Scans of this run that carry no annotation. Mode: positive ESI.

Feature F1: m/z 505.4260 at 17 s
          mz    Intensity
     59.0614          100
    505.4239           39
    102.1289            3
     91.9305            3
    200.9156            3
    258.9579            3
    421.9230            3
    170.8023            3
    395.2714            3
    226.7772            3
    307.6769            2
     60.0813            2
     88.0339            2

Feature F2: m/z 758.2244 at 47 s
          mz    Intensity
    299.0629          100
     91.0584           70
    167.0557           48
    184.0738           41
     73.0477           38
    503.1071           35
    239.0953           33
    359.0284           32
    225.0436           30
    149.0453           25
    344.9767           24
    429.0879           12
    300.0621           11
    281.0533           11

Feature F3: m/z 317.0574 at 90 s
          mz    Intensity
    317.0570          100
    231.0562           48
    289.0620           40
    243.0561            4
    232.0594            3
    290.0652            3
    271.0515            3
    213.0456            1
     91.9312            1
    261.0675            1
    299.0461            1

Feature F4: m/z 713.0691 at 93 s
          mz    Intensity
    179.0412          100
    177.0442           87
    285.0479           85
    338.0511           56
    340.0479           49
    287.0451           45
    283.0511           34
    181.0381           21
    336.0544           19
     88.0644           18
     71.0379           16
    393.0522           13
    342.0453           12
    391.0530           11

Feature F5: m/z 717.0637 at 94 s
          mz    Intensity
    179.0411          100
    181.0380           70
    287.0450           62
    340.0477           46
    285.0474           46
    177.0440           40
    342.0449           33
    289.0430           31
     71.0378           20
    338.0513           19
     88.0645           16
    395.0508           15
     89.0602            7
    183.0354            7

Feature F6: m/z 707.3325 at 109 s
          mz    Intensity
    403.1876          100
    373.1398           24
    388.1642           22
    492.2154           19
    524.2411           17
    404.1925           17
    611.2526            7
    194.0814            7
    556.2654            7
    555.2609            6
    493.2171            5
    525.2441            4
    152.0710            4
    253.0951            3

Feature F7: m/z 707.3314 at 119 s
          mz    Intensity
    403.1876          100
    373.1395           21
    492.2154           20
    388.1648           18
    524.2415           17
    404.1919           16
    556.2672           10
     59.0613            9
    555.2607            7
    611.2509            6
    194.0819            5
    525.2440            5
    643.2801            4
    389.1702            4

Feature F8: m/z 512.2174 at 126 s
          mz    Intensity
    195.0423          100
    495.1924           88
     83.0500           40
    439.1296           28
    496.1959           15
    165.0316           15
    181.0266           14
    189.0318           14
    113.0005           11
    313.1209            8
    369.1835            7
    127.0160            6
    245.0943            5
    196.0458            4

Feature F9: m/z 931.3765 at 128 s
          mz    Intensity
    517.1744          100
    437.1949           22
    518.1780           16
    438.1979            4
    195.0423            2

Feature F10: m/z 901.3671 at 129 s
          mz    Intensity
    487.1638          100
    488.1671           15
    437.1950           14
    438.1986            5

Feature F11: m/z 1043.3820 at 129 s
          mz    Intensity
    517.1746          100
    549.2009           76
    518.1780           14
    550.2047           11
    127.0161            6
    249.0503            3
    227.0683            2
    189.0318            2

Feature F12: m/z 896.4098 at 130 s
          mz    Intensity
    465.1817          100
    119.0861           50
    331.1315           35
    433.1553           32
    387.1947           19
    135.0809           16
    415.2128           14
    175.0159           13
    377.0925           13
    117.0106           13
    466.1842           13
     83.0500           10
    409.1189            8
    120.0896            7

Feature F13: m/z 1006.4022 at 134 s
          mz    Intensity
    495.1922          100
    195.0424           45
    439.1293           29
     83.0500           19
    496.1925           13
    181.0269           13
     91.9305            7
    313.1212            7
    369.1823            6
    189.0317            5
    127.0159            5
    165.0314            5
    440.1306            4
    113.0001            4

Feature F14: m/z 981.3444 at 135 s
          mz    Intensity
    517.1746          100
    487.1641           55
    518.1780           26
    488.1652            9
    519.1836            8
     91.9292            2
    517.0951            2

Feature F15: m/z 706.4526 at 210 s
          mz    Intensity
    259.1700          100
    203.1072           15
    260.1732           11
     57.0709            4
     59.0614            3
    219.1754            3
     91.9316            2

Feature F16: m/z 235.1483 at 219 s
          mz    Intensity
    220.1253          100
    235.1489           85
    194.1548           29
    118.1231           17
    159.0658           15
    221.1290           13
     91.9305            9
    113.0602            6
     57.0707            5
    195.1586            2
     59.0500            2
    104.0708            2

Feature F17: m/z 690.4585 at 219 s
          mz    Intensity
    259.1700          100
    203.1073           17
    260.1733           12
     59.0614            6
    673.2844            4
     57.0708            4
     91.9319            3

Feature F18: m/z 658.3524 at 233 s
          mz    Intensity
    315.1288          100
     89.0605           63
    133.0865           38
    641.3250           25
    658.3522           22
    177.1127           18
    403.1820           16
    359.1552           13
    316.1319           10
     91.9292            7
    642.3228            6
    184.0745            5
    119.0498            5
    188.9869            5

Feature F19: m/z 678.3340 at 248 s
          mz    Intensity
    637.3073          100
    581.2446           76
    337.0244           61
    525.1821           47
    393.0872           31
     83.0500           29
    147.1172           27
    638.3107           23
     57.0709           19
    582.2482           15
    469.1192           13
    239.0473            9
    526.1857            8
    141.0702            5

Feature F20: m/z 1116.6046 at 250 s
          mz    Intensity
    480.3094          100
    339.2906           86
    462.2983           20
    481.3127           17
     91.9282           12
    340.2936           10
     91.9344            7
    308.2967            5
     81.0708            3
   1067.2640            3
    109.1020            3
     97.1018            3
     95.0864            3
    386.3677            3

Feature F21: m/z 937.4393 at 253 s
          mz    Intensity
    659.2898          100
    301.1426           88
    660.2960           20
     91.9317           19
    302.1443           11
    104.1080            4
    624.2223            3
    626.3124            3
    397.0799            3
    612.2446            3
    287.9514            2

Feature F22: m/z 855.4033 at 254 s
          mz    Intensity
    855.4122          100
    218.1548           93
    441.2034           51
    487.1614           41
     91.9287           12
    219.1572           10
     91.9345           10
    189.0329            9
    120.0810            9
    293.1294            7
    184.0744            7
    693.3337            7
    248.0640            6
     83.0497            5

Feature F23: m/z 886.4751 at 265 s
          mz    Intensity
    218.1545          100
    184.0743           18
     91.9338           10
    219.1579           10
     91.9273            7
    669.3325            7
    202.1228            6
    218.1331            3
    691.3113            3
    369.1858            3
    216.1389            3
    181.0272            3
    190.1233            2
    818.3134            2

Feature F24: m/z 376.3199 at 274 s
          mz    Intensity
    376.3199          100
     91.9301           13
     59.0612           10
     89.0605            8
     85.1017            5
     57.0705            5
     69.0706            3
     81.0706            3

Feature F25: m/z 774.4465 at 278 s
          mz    Intensity
     74.0973          100
    701.3599           18
    401.2096           17
    189.0318           16
    245.0943            9
    241.0630            9
     83.0500            6
    774.4474            6
    702.3629            4
     73.0769            4
    102.1283            2
     75.1008            2

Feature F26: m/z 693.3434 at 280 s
          mz    Intensity
     59.0614          100
     91.9307           11
    648.1226            3
    184.0735            3
    487.1651            2

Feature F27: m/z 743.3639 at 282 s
          mz    Intensity
     59.0614          100
     91.9307           14
    743.3563           10
     88.1129            5
     74.0973            3
    444.3412            3
    102.1282            3
    643.7706            3
    189.0315            3
     69.0883            3
    180.1793            3
     81.0713            3
    131.8797            2
    105.1103            2

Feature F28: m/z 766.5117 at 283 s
          mz    Intensity
    177.0916          100
    133.0654           49
    766.5104           13
     59.0613            6
     91.9337            6
    105.0708            4
    134.0683            3
    190.8314            3
    711.4745            3
    178.0942            3
    518.4968            3
    723.7823            3
    347.3915            3
    444.2666            3

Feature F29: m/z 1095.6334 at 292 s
          mz    Intensity
    427.3046          100
    691.3159           42
    428.3086           16
    692.3185           11
    184.0746            6
     91.9319            4
    104.1077            3

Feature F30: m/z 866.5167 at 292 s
          mz    Intensity
    198.1861          100
     91.9300           40
    669.3365           40
    181.0260           33
    369.1839           19
     83.0499           19
    613.2736           16
    184.0744           10
    313.1206            8
    557.2081            7
    732.0040            5
    614.2713            5
     74.0973            5
     86.0970            4

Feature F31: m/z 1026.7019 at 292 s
          mz    Intensity
    358.3692          100
    359.3728           16
    184.0741           13
    691.3151            8
    340.3583            5
     88.0765            5
    359.2184            4
    106.0870            4
     91.9304            4
    692.3176            3
     86.0972            3
    104.1080            3

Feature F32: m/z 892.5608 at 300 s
          mz    Intensity
    219.1022          100
    259.1700           82
    163.0394           52
    203.1075           16
    892.5536           10
    260.1740            9
    104.1076            8
    184.0744            8
    219.1747            7
     91.9280            7
    220.1052            6
     91.9343            5
    259.1976            3
    219.0804            3

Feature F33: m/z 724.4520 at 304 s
          mz    Intensity
     88.1129          100
    724.4493           11
     59.0614           10
     89.1161            3

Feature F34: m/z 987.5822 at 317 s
          mz    Intensity
    913.5098          100
    914.5145           46
    987.5825           25
    184.0740           16
    931.5181           13
    874.4505           12
    912.5008           11
    885.5171           11
    970.5880            7
    875.4564            6
    873.4402            6
    969.5772            6
    219.1752            6
    932.5238            5

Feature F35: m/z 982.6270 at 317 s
          mz    Intensity
    259.1699          100
    203.1073           24
    260.1735           10
    219.1022            7
    184.0741            6
    163.0395            6
    188.0837            5
    219.1751            3
    555.2256            3

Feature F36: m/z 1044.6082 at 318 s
          mz    Intensity
    184.0740          100
    250.1786           68
    221.1756           47
     81.0194           40
    713.5164           39
    659.2888           35
    266.1736           26
    408.3074           23
     86.0973           22
     94.0273           18
    714.5142           18
    236.1626           15
    125.0001           13
    362.3049           13

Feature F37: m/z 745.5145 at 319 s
          mz    Intensity
    313.2057          100
    415.2371           57
    331.2161           56
     59.0613           32
    295.1941           27
    387.2417            9
    699.5105            9
    314.2099            9
    369.2326            8
     91.9334            6
    332.2202            4
    416.2427            4
    184.0744            3
    607.4644            3

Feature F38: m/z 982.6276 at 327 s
          mz    Intensity
    259.1700          100
    203.1071           18
    184.0743           12
    260.1724            8
     91.9282            3
     91.9339            3
    219.1736            2
    188.0845            2

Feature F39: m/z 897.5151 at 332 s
          mz    Intensity
     88.1129          100
    184.0742           18
    897.5164           15
     86.0972            3
     91.9294            3
     89.1158            2

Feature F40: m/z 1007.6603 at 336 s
          mz    Intensity
    184.0740          100
     86.0974           31
    125.0001           14
    104.1074            3
    588.5549            3
    952.5526            3
    185.0774            3
    290.8729            3
    249.1877            2
    330.1171            2
     99.1092            2

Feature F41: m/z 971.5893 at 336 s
          mz    Intensity
    971.5889          100
    184.0741           37
    693.3998            8
     86.0973            7
    529.2788            7
    369.2058            5
    107.9568            4
    443.2418            4
    719.4139            4
    385.1994            4
    125.0003            4
    301.1795            3
    259.1709            3
     91.9318            3

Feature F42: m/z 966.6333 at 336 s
          mz    Intensity
    259.1699          100
    203.1073           21
    260.1734           11
    184.0741            6
    188.0842            5
    204.1110            2

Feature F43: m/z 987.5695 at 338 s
          mz    Intensity
    987.5700          100
    184.0741           55
     86.0972           16
    913.5009           14
    954.5699            9
     91.9329            6
    125.0005            5
    914.5173            5
    931.5134            4
    729.5272            4
     91.9277            3
    185.0771            3
    415.9855            3
    223.0686            3

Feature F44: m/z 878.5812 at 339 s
          mz    Intensity
    163.1123          100
    527.3019           75
    415.1766           66
    471.2390           54
    107.0499           53
    219.1750           45
    693.3620           39
    184.0743           38
    637.3030           34
     83.0500           26
    581.2379           22
    731.4169           19
    149.0599           18
    749.4160           17

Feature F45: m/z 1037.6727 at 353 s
          mz    Intensity
    184.0741          100
    933.5881           25
    259.1705           24
     86.0974           20
     91.9294           14
    125.0003           14
    934.5958            7
    219.1052            4
    203.1073            4
    104.1075            4
   1035.4764            3
    635.0739            3
    636.3962            3
    207.2082            3

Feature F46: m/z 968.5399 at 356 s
          mz    Intensity
    184.0741          100
     86.0973           22
    968.5462           13
    125.0005           11
     91.9336            4
     91.9277            3
    259.1700            2

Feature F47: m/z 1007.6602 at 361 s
          mz    Intensity
    184.0742          100
    259.1705           39
   1007.6542           30
     86.0974           26
    219.1024           20
    933.5860           16
    125.0002           14
    934.5789           14
     91.9315           10
    163.0392            7
    203.1071            6
    903.5911            6
    844.9105            5
    219.1756            5

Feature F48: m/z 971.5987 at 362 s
          mz    Intensity
    184.0739          100
    897.5134           93
    898.5165           47
     86.0973           27
    219.1753           21
    858.4581           17
    857.4405           16
    896.5091           14
    869.5245           13
    125.0003           12
    859.4572            9
    915.5140            8
    185.0775            6
    916.5200            5

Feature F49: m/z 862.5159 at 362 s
          mz    Intensity
    184.0741          100
     86.0974           20
    862.5095           12
    125.0003           10
    185.0767            4

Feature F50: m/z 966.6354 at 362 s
          mz    Intensity
    259.1700          100
    219.1024           83
    163.0396           63
    184.0741           30
    203.1075           24
    219.1752           18
    163.1120           14
    260.1729           13
    125.0003            7
    220.1061            7
     86.0970            7
     91.9284            5
     83.0500            4
    542.2915            4

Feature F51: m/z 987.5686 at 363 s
          mz    Intensity
    184.0739          100
    913.4897           86
    914.4913           41
    987.5827           37
     86.0971           25
     91.9310           16
    931.5008           14
    912.4691            9
    874.4274            7
    970.5541            6
    125.0006            5
    971.5718            5
    378.9211            4
    891.8352            4

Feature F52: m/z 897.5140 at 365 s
          mz    Intensity
    184.0741          100
    897.5156           83
     86.0970            9
    125.0003            8
    579.0697            7
     91.9320            7
    435.8950            6
    130.8405            5
    261.8463            5

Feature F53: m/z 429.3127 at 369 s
          mz    Intensity
    390.3354          100
    391.3391           70
    429.3127           21
    174.1493           19
    392.3407           16
    297.2812            8
     98.0972            6
    376.3195            6
    156.1388            6
    377.3218            6
     91.9285            5
     59.0612            4
     71.0866            3
     81.0707            2

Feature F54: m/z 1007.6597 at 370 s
          mz    Intensity
    184.0740          100
     86.0971           29
     91.9293           12
    125.0001            7
   1007.6573            7
    806.3738            6
    246.7884            5
    179.7913            4

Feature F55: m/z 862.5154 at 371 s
          mz    Intensity
    184.0742          100
     86.0974           21
    862.5208           12
    125.0005           11
     91.9295            4
     60.0818            2
    185.0771            2

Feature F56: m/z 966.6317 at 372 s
          mz    Intensity
    259.1701          100
    203.1076           18
    260.1735           14
    219.1747            9
    184.0741            8
    219.1022            6
    188.0836            4
     91.9325            3
    163.1123            3
    163.0392            3

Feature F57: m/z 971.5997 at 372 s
          mz    Intensity
    184.0740          100
     86.0973           22
    125.0005           11
    938.5836           10
    897.5197            8
     91.9289            6
    185.0766            5
    219.1752            5
    939.5855            4
    898.5147            4
    301.1785            2
    369.2047            2

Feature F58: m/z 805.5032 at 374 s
          mz    Intensity
    184.0740          100
     86.0973           22
    125.0005           15
    787.4916            8
     91.9336            7
     59.0612            4
     91.9276            4
    104.1074            3
    185.0778            3
    756.5499            2
     60.0816            2
    377.8214            2
    788.9878            2

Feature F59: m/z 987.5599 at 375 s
          mz    Intensity
    184.0742          100
    987.5688           94
    954.5660           24
     86.0971           22
     91.9287           19
    125.0005           15
    913.5022            7
    955.5744            6
    793.8351            4
    262.7408            4
    207.1375            4
    409.3246            4
    235.1245            4
    104.1077            4

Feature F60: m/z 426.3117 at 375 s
          mz    Intensity
    390.3354          100
    426.3122           33
    391.3387           19
    376.3192            6
     88.1129            3

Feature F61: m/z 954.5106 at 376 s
          mz    Intensity
    184.0740          100
     86.0974           22
    954.5192           19
     91.9293           13
    125.0002            9
    185.0773            6
    104.1078            2

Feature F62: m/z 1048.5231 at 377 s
          mz    Intensity
    184.0741          100
     86.0973           28
   1048.5267           19
    125.0004           14
    185.0774            6
    198.0903            2
    104.1076            2
     91.9317            2

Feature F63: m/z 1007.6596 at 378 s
          mz    Intensity
    184.0741          100
     86.0972           24
   1007.6484           20
    125.0001           15
     91.9326           15
    802.2662            4
    770.3682            4
    251.8534            4
    259.1707            4
    385.8422            4
    299.9795            4
    104.1076            4
    105.0866            3
    226.1596            3

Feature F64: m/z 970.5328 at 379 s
          mz    Intensity
    184.0741          100
     86.0973           22
    970.5341           19
    125.0005           12
    185.0775            6
    938.5968            4
     91.9296            2
    897.5095            2
    104.1076            2

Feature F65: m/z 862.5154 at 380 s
          mz    Intensity
    184.0740          100
     86.0973           17
    862.5147           12
    125.0004            8
    185.0775            3
     60.0817            3

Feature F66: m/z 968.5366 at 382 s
          mz    Intensity
    184.0740          100
     86.0973           19
    968.5342           16
    125.0003           13
    259.1700           12
    260.1739            6
    185.0764            5

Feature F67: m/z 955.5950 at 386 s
          mz    Intensity
    955.5934          100
    184.0741           49
     86.0973           10
    219.1749           10
    369.2048            7
    677.4042            6
    301.1784            6
    125.0004            6
    443.2428            3
    427.2469            3
    185.0777            3
    703.4203            3
    259.1710            2
    473.2562            2

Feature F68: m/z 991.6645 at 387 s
          mz    Intensity
    184.0740          100
     86.0973           39
    699.5218           18
    125.0005           15
    185.0766            4
     71.0737            4
    146.9824            4
    700.5191            4
    104.1078            3
    956.5345            3
     91.9304            2
    954.5731            2
    833.4734            2

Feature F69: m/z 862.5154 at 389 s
          mz    Intensity
    184.0740          100
     86.0973           17
    862.5145           12
    125.0004           10
     60.0818            4
    185.0769            3
     91.9304            2

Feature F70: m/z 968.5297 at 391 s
          mz    Intensity
    184.0741          100
     86.0973           21
    259.1699           19
    968.5336           15
    125.0004           14
    260.1732            8
    185.0772            5
    203.1070            4
    219.1026            4
     91.9287            3
    163.0393            3
    220.1064            3
    104.1078            2
    932.5532            2

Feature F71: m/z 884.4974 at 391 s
          mz    Intensity
    184.0742          100
    629.4775           74
     86.0973           46
    884.4918           40
    146.9822           27
    630.4812           19
    825.4189           14
     91.9302           11
    125.0004           11
    665.4501            5
    866.5714            3
    611.4631            3
    789.4377            3
     69.9421            3

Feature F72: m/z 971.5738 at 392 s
          mz    Intensity
    184.0740          100
    971.5673           45
     86.0973           19
    125.0005           13
    185.0776            7
    897.5151            5
    938.5860            3
    898.5155            2
     71.0739            2
    104.1073            2

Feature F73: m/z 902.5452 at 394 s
          mz    Intensity
    184.0740          100
     86.0973           18
    125.0004           11
    902.5457            8
    185.0779            4

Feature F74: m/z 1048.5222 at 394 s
          mz    Intensity
    184.0740          100
     86.0973           23
   1048.5223           18
    125.0003           15
    185.0776            5
     98.9849            3

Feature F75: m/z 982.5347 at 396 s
          mz    Intensity
    184.0741          100
     86.0973           21
    125.0004           12
    259.1699           11
    982.5372            8
    185.0777            5
    914.5250            5
    946.5593            5
     71.0740            3
    203.1075            3

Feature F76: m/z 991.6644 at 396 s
          mz    Intensity
    184.0741          100
     86.0973           32
    699.5189           25
    125.0004           14
    700.5208            8
    185.0778            6
    146.9819            5
     71.0739            5
    104.1076            3
    933.4333            3
    735.4930            3
    953.5700            3

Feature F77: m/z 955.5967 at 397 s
          mz    Intensity
    184.0740          100
    955.5969           44
     86.0973           19
    125.0004           13
    185.0779            5
    219.1749            4
    677.4057            3
    369.2050            2
    104.1076            2

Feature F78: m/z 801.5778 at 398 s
          mz    Intensity
    341.2374          100
    443.2690           44
    359.2481           29
    323.2258           28
    342.2412           11
    415.2745            8
    444.2726            6
    397.2650            6
    663.5222            4
    755.5723            4
    681.5320            4
    324.2307            3
    149.0132            3
    184.0741            3

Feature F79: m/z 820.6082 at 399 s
          mz    Intensity
    184.0741          100
     86.0973           20
    125.0004           11
    802.5983            7
    342.2412            5
     83.0498            4
     60.0815            4
    341.2371            4
    784.5855            4
    104.1077            4
     91.9285            4
    185.0775            3
    461.2612            3
    460.2626            3

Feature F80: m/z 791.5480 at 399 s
          mz    Intensity
    341.2374          100
    323.2263           28
    359.2477           27
    184.0740           25
    415.2741           13
    342.2408           12
    755.5738           10
    433.2399            8
    663.5246            7
    397.2631            7
    681.5365            7
     86.0972            5
    756.5717            4
    360.2511            4

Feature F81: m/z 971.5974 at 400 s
          mz    Intensity
    184.0740          100
    971.5834           32
    897.5135           25
     86.0973           21
    125.0005           11
    898.5189           11
    219.1756            6
    185.0776            6
    938.5892            6
    858.4582            5
    869.5218            4
    857.4456            4
    613.4169            4
    915.5269            4

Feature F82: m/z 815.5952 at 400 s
          mz    Intensity
    341.2374          100
    457.2851           56
    359.2479           32
    323.2258           28
    342.2408           11
    184.0740           10
    458.2913            9
    397.2614            8
    415.2741            7
     86.0974            5
    632.4941            4
    190.9458            4
    631.4927            4
    681.5342            4

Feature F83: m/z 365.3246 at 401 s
          mz    Intensity
    365.3249          100
     99.0636           13
     81.0533            3
     63.0425            2
    291.2886            1
    347.3148            1
     91.9315            1
     98.0629            1

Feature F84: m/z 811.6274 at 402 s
          mz    Intensity
    453.3202          100
    184.0739           16
    454.3240           14
    186.9482            5
    381.2998            5
    341.3062            5
     86.0970            4

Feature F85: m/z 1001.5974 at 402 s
          mz    Intensity
    643.2941          100
    259.1699           97
    184.0740           28
    644.2969           21
    203.1073           17
    260.1734           16
     86.0973           10
    188.0834            4
    927.5273            3
    125.0006            3
    635.3967            3
    204.1106            3
     91.9331            3
    928.5198            2

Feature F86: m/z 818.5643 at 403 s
          mz    Intensity
    341.2372          100
    460.2596           71
    359.2477           30
    323.2264           23
    184.0739           23
    342.2408           20
    461.2610           12
    149.0127            8
    343.2431            7
    193.9984            6
     86.0971            6
    131.0019            5
    818.5692            3
    324.2300            3

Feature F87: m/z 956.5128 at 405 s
          mz    Intensity
    184.0739          100
     86.0972           20
    956.5123           16
    125.0003           13
    185.0774            7
     71.0738            3
    104.1078            2

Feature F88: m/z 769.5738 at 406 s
          mz    Intensity
    769.5732          100
    329.2434           23
    280.9960           15
    429.2778           13
    235.0352           13
    463.3228           10
    487.1626            6
    184.0740            5
    330.2467            4
    341.3073            4
    503.3132            3
    430.2797            3
    696.4973            3
    102.1282            2

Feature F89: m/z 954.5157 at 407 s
          mz    Intensity
    184.0740          100
     86.0973           21
    954.5167           15
    125.0004           14
    185.0782            3

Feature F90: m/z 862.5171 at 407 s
          mz    Intensity
    184.0740          100
     86.0973           19
    862.5198           16
    125.0005           10
    643.4935            4
     60.0817            4
    185.0777            3

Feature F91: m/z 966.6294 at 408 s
          mz    Intensity
    184.0740          100
    259.1699           76
     86.0973           23
    219.1023           20
    203.1073           15
    125.0003           12
    163.0395           11
    260.1732            9
    219.1751            6
    930.5447            5
     91.9320            4
    185.0780            4
    931.5360            3
    163.1122            3

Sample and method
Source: Homo sapiens
MS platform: Q-Exactive
Preparation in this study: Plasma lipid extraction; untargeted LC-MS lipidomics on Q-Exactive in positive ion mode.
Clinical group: normal control
Material: plasma
Method: positive mode LC-MS, Q-Exactive
Study: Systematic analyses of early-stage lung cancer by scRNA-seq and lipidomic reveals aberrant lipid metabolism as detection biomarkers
